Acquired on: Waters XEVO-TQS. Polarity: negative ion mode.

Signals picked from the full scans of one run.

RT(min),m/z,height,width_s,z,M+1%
0.26,135.463,4.3e6,24,-,-
0.26,218.115,3.1e6,11,-,-
0.26,119.201,3.1e6,16,-,-
0.26,241.354,3.1e6,40,-,-
0.31,374.509,3.7e6,18,-,-
0.35,310.237,4.0e6,69,-,-
0.35,310.429,3.6e6,16,-,-
0.35,310.045,3.5e6,76,-,-
0.40,175.029,3.6e6,29,-,-
0.40,264.209,3.6e6,34,-,-
0.40,185.657,2.7e6,21,-,-
0.40,218.243,2.6e6,16,-,-
0.44,264.145,3.9e6,29,-,-
0.44,310.173,3.6e6,42,-,-
0.44,310.301,3.5e6,16,-,-
0.44,118.945,3.3e6,34,-,-
0.44,138.024,3.0e6,29,-,-
0.44,274.964,2.8e6,37,-,-
0.48,290.136,4.2e6,40,-,-
0.48,290.008,4.1e6,42,-,-
0.48,151.085,3.9e6,16,-,-
0.53,289.688,3.7e6,42,-,-
0.53,118.817,3.5e6,42,-,-
0.57,119.073,4.3e6,34,-,-
0.57,287.319,4.2e6,21,-,-
0.57,290.200,3.6e6,40,-,-
0.57,286.039,3.5e6,18,-,-
0.57,274.708,3.4e6,21,-,-
0.57,375.277,3.1e6,18,-,-
0.62,175.221,4.0e6,21,-,-
0.62,185.849,3.8e6,29,-,-
0.62,289.880,3.7e6,37,-,-
0.62,197.052,3.6e6,37,-,-
0.62,186.169,3.4e6,16,-,-
0.62,160.816,3.4e6,11,-,-
0.62,196.860,3.2e6,16,-,-
0.62,286.167,3.2e6,40,-,-
0.62,118.881,2.9e6,16,-,-
0.66,380.911,3.2e6,29,-,-
0.66,293.145,3.2e6,26,-,-
